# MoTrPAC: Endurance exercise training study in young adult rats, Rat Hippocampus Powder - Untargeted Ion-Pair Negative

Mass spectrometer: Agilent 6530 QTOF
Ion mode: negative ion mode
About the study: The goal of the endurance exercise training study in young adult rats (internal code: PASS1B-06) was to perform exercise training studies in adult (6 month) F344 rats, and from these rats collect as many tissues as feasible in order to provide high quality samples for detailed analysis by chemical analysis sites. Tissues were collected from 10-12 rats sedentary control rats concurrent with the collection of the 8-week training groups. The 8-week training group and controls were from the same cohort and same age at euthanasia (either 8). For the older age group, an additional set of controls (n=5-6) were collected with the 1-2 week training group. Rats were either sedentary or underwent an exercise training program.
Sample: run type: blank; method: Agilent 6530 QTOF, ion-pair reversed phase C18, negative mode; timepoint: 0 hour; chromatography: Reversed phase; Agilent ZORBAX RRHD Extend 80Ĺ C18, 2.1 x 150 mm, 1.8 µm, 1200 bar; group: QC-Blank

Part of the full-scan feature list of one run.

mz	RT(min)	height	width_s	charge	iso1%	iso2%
258.992	7.60	9.3e2	14	-	-	-
581.139	7.60	8.9e2	17	-	-	-
846.948	7.60	7.3e2	12	-	-	-
726.981	7.60	6.4e2	12	-	-	-
844.961	7.60	6.3e2	15	-	-	-
628.915	7.60	5.9e2	8	-	-	-
730.956	7.60	5.8e2	15	-	-	-
555.152	7.60	5.7e2	10	-	-	-
379.191	7.60	5.7e2	7	-	-	-
627.929	7.60	5.6e2	12	-	-	-
539.152	7.62	1.2e3	19	-	-	-
868.980	7.62	8.9e2	25	-	-	-
670.008	7.62	7.7e2	14	-	-	-
382.984	7.62	7.1e2	9	-	-	-
441.035	7.62	6.0e2	11	-	-	-
514.121	7.62	5.7e2	8	-	-	-
792.995	7.64	1.6e3	42	-	-	-
688.973	7.64	1.1e3	13	-	-	-
636.146	7.64	1.1e3	14	-	-	-
742.171	7.64	9.8e2	18	-	-	-
499.137	7.64	9.5e2	12	-	-	-
215.186	7.64	8.1e2	7	-	-	-
634.932	7.64	7.7e2	11	-	-	-
672.122	7.64	7.3e2	19	-	-	-
711.997	7.64	7.2e2	16	-	-	-
1053.946	7.64	6.9e2	6	-	-	-
554.148	7.65	1.5e3	18	-	-	-
390.143	7.65	1.2e3	17	-	-	-
590.990	7.65	8.8e2	6	-	-	-
663.141	7.65	8.5e2	23	-	-	-
608.968	7.65	8.1e2	34	-	-	-
770.961	7.65	6.4e2	10	-	-	-
490.992	7.65	6.4e2	11	-	-	-
549.026	7.67	1.6e3	26	-	-	-
636.152	7.67	1.3e3	17	-	-	-
564.974	7.67	1.3e3	6	-	-	-
631.967	7.67	1.1e3	57	-	-	-
654.149	7.67	1.1e3	19	-	-	-
786.980	7.67	1.1e3	15	-	-	-
658.931	7.67	8.9e2	6	-	-	-
684.953	7.67	8.5e2	11	-	-	-
720.966	7.67	8.1e2	7	-	-	-
474.966	7.67	7.9e2	8	-	-	-
566.969	7.67	6.4e2	7	-	-	-
754.129	7.67	6.1e2	17	-	-	-
542.193	7.69	1.5e3	20	-	-	-
675.022	7.69	1.4e3	47	-	-	-
728.966	7.69	1.3e3	29	-	-	-
572.987	7.69	1.1e3	8	-	-	-
545.167	7.69	1.0e3	21	-	-	-
614.977	7.69	1.0e3	6	-	-	-
490.156	7.69	1.0e3	9	-	-	-
455.176	7.69	9.5e2	17	-	-	-
381.163	7.69	8.6e2	21	-	-	-
119.947	7.69	6.8e2	11	-	-	-
831.940	7.69	6.3e2	12	-	-	-
669.160	7.69	5.9e2	9	-	-	-
682.950	7.70	1.3e3	17	-	-	-
631.029	7.70	1.2e3	15	-	-	-
583.961	7.70	1.1e3	38	-	-	-
656.959	7.70	7.7e2	16	-	-	-
622.924	7.70	7.7e2	7	-	-	-
556.145	7.70	7.4e2	16	-	-	-
694.914	7.70	7.1e2	7	-	-	-
425.034	7.70	6.7e2	10	-	-	-
481.988	7.70	6.4e2	11	-	-	-
496.162	7.72	1.3e3	22	-	-	-
740.932	7.72	8.3e2	10	-	-	-
474.972	7.72	8.1e2	15	-	-	-
577.939	7.72	7.5e2	9	-	-	-
730.969	7.72	7.2e2	8	-	-	-
128.950	7.72	7.2e2	20	-	-	-
755.954	7.72	7.2e2	28	-	-	-
490.985	7.72	7.1e2	10	-	-	-
639.128	7.72	6.8e2	9	-	-	-
599.961	7.72	6.6e2	19	-	-	-
886.955	7.72	6.3e2	17	-	-	-
702.152	7.72	5.9e2	10	-	-	-
840.928	7.72	5.4e2	8	-	-	-
746.962	7.74	1.3e3	12	-	-	-
665.960	7.74	1.1e3	19	-	-	-
625.949	7.74	1.0e3	41	-	-	-
725.927	7.74	8.6e2	28	-	-	-
398.980	7.74	7.8e2	21	-	-	-
673.019	7.74	7.4e2	5	-	-	-
906.923	7.74	7.0e2	12	-	-	-
780.947	7.74	6.5e2	4	-	-	-
791.925	7.74	6.2e2	7	-	-	-
572.992	7.74	5.8e2	9	-	-	-
627.017	7.75	1.3e3	10	-	-	-
602.944	7.75	7.3e2	8	-	-	-
667.932	7.75	7.2e2	15	-	-	-
677.997	7.75	6.5e2	11	-	-	-
723.950	7.75	6.1e2	16	-	-	-
375.145	7.75	5.9e2	17	-	-	-
589.977	7.77	1.7e3	16	-	-	-
457.149	7.77	1.1e3	24	-	-	-
463.165	7.77	1.1e3	26	-	-	-
607.947	7.77	9.7e2	16	-	-	-
507.976	7.79	1.6e3	33	-	-	-
475.118	7.79	7.7e2	11	-	-	-
758.923	7.79	6.9e2	14	-	-	-
638.977	7.80	9.8e2	10	-	-	-
565.962	7.80	8.5e2	10	-	-	-
510.952	7.80	7.6e2	8	-	-	-
753.981	7.80	5.8e2	11	-	-	-
621.149	7.80	5.7e2	9	-	-	-
549.964	7.82	9.3e2	18	-	-	-
483.959	7.82	9.2e2	25	-	-	-
640.954	7.84	8.5e2	13	-	-	-
689.946	7.84	7.6e2	7	-	-	-
383.982	7.84	6.9e2	8	-	-	-
716.937	7.85	8.0e2	9	-	-	-
465.986	7.89	8.9e2	14	-	-	-
219.978	7.90	9.3e2	8	-	-	-
525.947	7.92	7.2e2	7	-	-	-
568.938	7.92	5.5e2	9	-	-	-
707.947	7.97	7.1e2	15	-	-	-
456.993	7.99	6.7e2	8	-	-	-
592.950	8.00	1.0e3	6	-	-	-
472.002	8.00	7.7e2	44	-	-	-
510.948	8.00	6.8e2	23	-	-	-
519.933	8.02	6.0e2	9	-	-	-
621.002	8.04	6.9e2	11	-	-	-
243.899	8.05	1.3e3	24	-	-	-
522.975	8.09	5.6e2	17	-	-	-
381.010	8.10	9.0e2	17	-	-	-
231.944	8.12	6.6e2	8	-	-	-
316.920	8.14	8.4e2	12	-	-	-
629.990	8.14	7.8e2	12	-	-	-
565.962	8.14	7.5e2	25	-	-	-
604.976	8.14	5.5e2	21	-	-	-
656.829	8.15	6.1e2	20	-	-	-
374.993	8.17	8.7e2	9	-	-	-
634.936	8.17	7.3e2	24	-	-	-
559.949	8.17	6.0e2	7	-	-	-
340.994	8.19	7.2e2	17	-	-	-
299.006	8.20	7.0e2	28	-	-	-
595.995	8.24	7.1e2	27	-	-	-
383.984	8.24	6.8e2	7	-	-	-
115.921	8.24	6.8e2	6	-	-	-
516.960	8.24	6.0e2	10	-	-	-
741.807	8.24	5.8e2	11	-	-	-
1052.957	8.27	5.5e2	9	-	-	-
141.017	8.29	9.2e2	4	-	-	-
556.976	8.30	6.4e2	12	-	-	-
511.016	8.32	9.0e2	54	-	-	-
1037.932	8.35	7.0e2	7	-	-	-
868.061	8.39	5.7e2	8	-	-	-
1052.948	8.39	5.7e2	29	-	-	-
214.181	8.40	6.0e2	11	-	-	-
352.245	8.45	6.5e2	8	-	-	-
401.897	8.47	7.8e2	18	-	-	-
316.920	8.47	5.8e2	11	-	-	-
598.961	8.49	5.5e2	58	-	-	-
132.924	8.52	1.0e3	30	-	-	-
482.981	8.54	5.5e2	15	-	-	-
115.921	8.55	1.2e3	14	-	-	-
510.947	8.55	6.4e2	18	-	-	-
422.996	8.59	1.1e3	41	-	-	-
1037.930	8.62	5.9e2	15	-	-	-
554.005	8.67	5.8e2	19	-	-	-
498.983	8.69	7.5e2	8	-	-	-
131.944	8.69	6.8e2	11	-	-	-
631.965	8.70	5.4e2	8	-	-	-
358.198	8.74	7.4e2	13	-	-	-
483.959	8.74	7.3e2	9	-	-	-
1062.015	8.74	5.5e2	15	-	-	-
620.998	8.82	5.7e2	11	-	-	-
571.854	8.85	1.1e3	9	-	-	-
671.978	8.87	6.8e2	14	-	-	-
401.900	8.89	9.0e2	22	-	-	-
656.829	8.90	5.5e2	23	-	-	-
59.015	8.92	1.2e3	24	-	-	-
231.944	8.95	8.1e2	38	-	-	-
352.244	8.97	6.9e2	12	-	-	-
225.926	8.99	1.2e3	6	-	-	-
100.934	8.99	6.5e2	9	-	-	-
87.045	8.99	5.9e2	9	-	-	-
601.310	9.00	5.6e2	4	-	-	-
565.960	9.00	5.4e2	7	-	-	-
245.896	9.02	6.8e2	13	-	-	-
409.040	9.03	8.5e2	7	-	-	-
671.983	9.05	6.0e2	6	-	-	-
143.992	9.07	6.9e2	18	-	-	-
536.008	9.10	8.2e2	13	-	-	-
316.922	9.10	7.3e2	7	-	-	-
381.011	9.12	7.6e2	11	-	-	-
401.898	9.17	1.1e3	39	-	-	-
911.764	9.17	7.0e2	25	-	-	-
491.043	9.17	6.6e2	19	-	-	-
533.030	9.20	6.5e2	18	-	-	-
141.017	9.22	5.6e2	21	-	-	-
480.984	9.23	5.4e2	10	-	-	-
1166.694	9.27	5.7e2	21	-	-	-
381.007	9.27	5.4e2	19	-	-	-
645.333	9.28	9.2e2	8	-	-	-
571.852	9.28	8.6e2	28	-	-	-
469.029	9.30	9.9e2	35	-	-	-
595.995	9.30	6.6e2	9	-	-	-
826.785	9.33	1.1e3	14	-	-	-
1081.717	9.35	7.0e2	40	-	-	-
868.062	9.35	5.4e2	17	-	-	-
692.335	9.42	6.0e2	9	-	-	-
689.356	9.43	1.1e3	7	-	-	-
650.813	9.43	9.0e2	11	-	-	-
820.769	9.43	7.3e2	17	-	-	-
735.792	9.43	6.5e2	37	-	-	-
911.769	9.47	7.8e2	29	-	-	-
112.985	9.47	7.4e2	11	-	-	-
316.921	9.47	6.9e2	16	-	-	-
231.945	9.48	1.2e3	8	-	-	-
1033.989	9.48	5.4e2	16	-	-	-
161.913	9.50	7.7e2	17	-	-	-
225.926	9.53	9.6e2	25	-	-	-
741.809	9.58	1.0e3	19	-	-	-
996.742	9.62	8.6e2	19	-	-	-
545.013	9.62	7.6e2	15	-	-	-
346.295	9.62	6.8e2	17	-	-	-
465.985	9.63	9.2e2	21	-	-	-
736.359	9.63	6.9e2	10	-	-	-
1040.037	9.65	8.0e2	23	-	-	-
733.382	9.65	6.2e2	7	-	-	-
589.974	9.67	7.6e2	12	-	-	-
389.999	9.67	6.5e2	13	-	-	-
143.991	9.68	6.1e2	11	-	-	-
480.984	9.70	5.5e2	7	-	-	-
1051.947	9.72	8.3e2	9	-	-	-
511.017	9.72	6.9e2	7	-	-	-
316.922	9.72	5.7e2	11	-	-	-
119.036	9.75	1.2e3	5	-	-	-
885.088	9.75	6.7e2	6	-	-	-
387.026	9.75	6.5e2	63	-	-	-
375.223	9.78	8.5e2	10	-	-	-
217.003	9.78	5.5e2	16	-	-	-
780.385	9.80	9.0e2	8	-	-	-
115.921	9.85	9.0e2	19	-	-	-
821.434	9.93	5.5e2	7	-	-	-
346.296	9.98	7.2e2	11	-	-	-
824.414	10.00	6.8e2	11	-	-	-
669.007	10.02	5.9e2	28	-	-	-
513.992	10.03	5.7e2	19	-	-	-
511.012	10.05	6.2e2	10	-	-	-
859.544	10.07	8.8e2	10	-	-	-
124.984	10.10	8.1e2	11	-	-	-
587.004	10.13	7.2e2	28	-	-	-
465.984	10.15	6.2e2	22	-	-	-
551.033	10.18	7.6e2	13	-	-	-
595.994	10.18	5.8e2	5	-	-	-
141.017	10.22	6.8e2	15	-	-	-
507.972	10.23	6.3e2	5	-	-	-
516.963	10.23	5.5e2	18	-	-	-
791.571	10.28	6.5e2	20	-	-	-
856.572	10.28	6.4e2	46	-	-	-
589.975	10.30	5.9e2	13	-	-	-
387.025	10.32	8.7e2	15	-	-	-
132.924	10.32	8.3e2	11	-	-	-
554.005	10.32	7.7e2	18	-	-	-
1064.989	10.37	1.5e3	3	-	-	-
143.992	10.37	1.1e3	7	-	-	-
471.998	10.37	7.5e2	17	-	-	-
443.250	10.37	7.3e2	10	-	-	-
116.928	10.38	5.8e2	7	-	-	-
790.572	10.40	6.8e2	25	-	-	-
130.945	10.50	8.4e2	5	-	-	-
884.744	10.50	6.9e2	14	-	-	-
969.722	10.52	5.6e2	15	-	-	-
225.926	10.55	1.1e3	17	-	-	-
565.838	10.55	6.8e2	12	-	-	-
796.750	10.55	6.7e2	6	-	-	-
486.877	10.57	1.6e3	12	-	-	-
1038.020	10.57	1.0e3	13	-	-	-
735.791	10.57	6.1e2	12	-	-	-
401.899	10.58	1.7e3	16	-	-	-
316.922	10.58	1.7e3	11	-	-	-
650.813	10.58	1.0e3	11	-	-	-
395.883	10.58	7.2e2	9	-	-	-
1116.983	10.58	6.1e2	10	-	-	-
905.749	10.60	8.4e2	14	-	-	-
990.722	10.60	7.7e2	12	-	-	-
1073.668	10.60	5.5e2	12	-	-	-
820.766	10.61	1.5e3	7	-	-	-
1160.679	10.63	8.8e2	9	-	-	-
1075.698	10.65	9.2e2	11	-	-	-
1080.951	10.66	5.8e2	23	-	-	-
209.948	10.71	6.0e2	24	-	-	-
1115.992	11.15	6.8e2	10	-	-	-
241.011	11.20	1.6e3	9	-	-	-
130.992	11.20	1.4e3	8	-	-	-
445.266	11.20	6.3e2	6	-	-	-
443.182	11.21	1.7e3	8	-	-	-
223.019	11.21	7.3e2	18	-	-	-
395.149	11.23	1.3e3	15	-	-	-
459.192	11.23	1.3e3	7	-	-	-
377.190	11.25	1.4e3	11	-	-	-
116.928	11.25	1.3e3	23	-	-	-
209.004	11.26	9.0e2	8	-	-	-
142.992	11.26	8.2e2	6	-	-	-
379.297	11.26	5.9e2	7	-	-	-
101.934	11.30	6.1e2	13	-	-	-
133.924	11.31	8.1e2	32	-	-	-
128.949	11.31	8.0e2	17	-	-	-
1080.947	11.33	6.1e2	12	-	-	-
1122.995	11.35	1.1e3	8	-	-	-
868.063	11.36	1.3e3	7	-	-	-
1160.676	11.36	8.7e2	7	-	-	-
910.998	11.36	5.5e2	7	-	-	-
1038.019	11.38	1.2e3	13	-	-	-
259.001	11.38	1.2e3	12	-	-	-
953.041	11.38	1.1e3	12	-	-	-
783.087	11.38	8.6e2	4	-	-	-
969.719	11.38	8.1e2	10	-	-	-
905.743	11.38	6.5e2	11	-	-	-
1075.702	11.38	5.5e2	7	-	-	-
1165.924	11.40	7.5e2	5	-	-	-
799.767	11.40	5.7e2	5	-	-	-
766.107	11.41	6.4e2	13	-	-	-
225.929	11.41	5.7e2	11	-	-	-
1052.033	11.50	1.1e3	12	-	-	-
231.944	11.51	1.5e3	48	-	-	-
797.101	11.51	8.8e2	12	-	-	-
882.078	11.53	1.5e3	9	-	-	-
712.122	11.53	9.5e2	9	-	-	-
162.999	11.55	9.5e2	7	-	-	-
1137.012	11.55	6.4e2	16	-	-	-
369.240	11.55	5.5e2	8	-	-	-
161.913	11.61	1.4e3	10	-	-	-
143.991	11.63	5.5e2	14	-	-	-
141.017	11.65	6.0e2	12	-	-	-
571.857	11.70	1.3e3	9	-	-	-
511.016	11.70	5.4e2	15	-	-	-
554.010	11.71	6.7e2	8	-	-	-
131.944	11.73	1.2e3	6	-	-	-
99.926	11.75	1.2e3	13	-	-	-
595.995	11.76	9.8e2	7	-	-	-
259.000	11.81	1.8e3	9	-	-	-
357.312	11.85	1.6e3	10	-	-	-
955.971	11.85	6.1e2	23	-	-	-
291.007	11.86	6.9e2	11	-	-	-
340.305	11.88	1.5e3	7	-	-	-
485.336	11.88	1.2e3	8	-	-	-
307.981	11.90	8.3e2	5	-	-	-
783.090	11.90	5.6e2	7	-	-	-
995.196	11.90	5.5e2	7	-	-	-
180.989	11.93	1.2e3	9	-	-	-
377.192	11.93	7.2e2	8	-	-	-
509.194	11.95	8.3e2	11	-	-	-
1054.698	11.95	6.6e2	14	-	-	-
192.989	11.96	7.6e2	5	-	-	-
509.187	11.96	7.0e2	13	-	-	-
401.334	11.98	6.2e2	9	-	-	-
276.992	12.00	9.5e2	14	-	-	-
944.000	12.01	1.7e3	5	2	87	-
808.597	12.01	1.2e3	30	-	-	-
636.008	12.05	7.8e2	18	-	-	-
470.260	12.10	6.0e2	14	-	-	-
730.620	12.13	9.5e2	39	-	-	-
395.148	12.13	7.3e2	19	-	-	-
377.190	12.13	7.2e2	30	-	-	-
357.312	12.14	1.2e3	9	-	-	-
809.603	12.18	7.6e2	6	-	-	-
469.029	12.19	1.6e3	8	-	-	-
984.074	12.19	7.3e2	5	-	-	-
1069.061	12.19	6.3e2	9	-	-	-
387.027	12.21	1.1e3	12	-	-	-
593.024	12.21	1.0e3	4	-	-	-
556.986	12.21	9.0e2	6	-	-	-
511.019	12.21	9.0e2	28	-	-	-
474.979	12.21	8.7e2	7	-	-	-
633.033	12.21	8.1e2	15	-	-	-
636.010	12.23	1.1e3	6	-	-	-
554.007	12.23	9.3e2	39	-	-	-
389.241	12.23	9.3e2	12	-	-	-
427.355	12.23	9.1e2	12	-	-	-
305.025	12.23	7.4e2	6	-	-	-
595.995	12.23	7.3e2	26	-	-	-
677.997	12.23	6.9e2	7	-	-	-
383.291	12.23	6.7e2	9	-	-	-
671.981	12.24	1.4e3	19	-	-	-
714.971	12.24	7.7e2	18	-	-	-
833.005	12.24	5.5e2	4	-	-	-
709.022	12.26	9.6e2	11	-	-	-
826.997	12.26	6.6e2	12	-	-	-
627.019	12.28	1.8e3	16	-	-	-
669.008	12.28	1.2e3	23	-	-	-
623.975	12.28	1.1e3	8	-	-	-
711.993	12.28	9.7e2	10	-	-	-
747.967	12.28	9.3e2	14	-	-	-
638.977	12.28	9.1e2	8	-	-	-
299.007	12.28	8.6e2	9	-	-	-
383.984	12.28	8.4e2	10	-	-	-
556.974	12.28	7.7e2	11	-	-	-
674.955	12.28	7.6e2	16	-	-	-
793.994	12.28	6.6e2	9	-	-	-
541.196	12.28	5.9e2	8	-	-	-
869.978	12.28	5.8e2	7	-	-	-
787.980	12.28	5.4e2	15	-	-	-
505.002	12.29	1.7e3	21	-	-	-
587.005	12.29	1.7e3	26	-	-	-
538.999	12.29	1.5e3	11	-	-	-
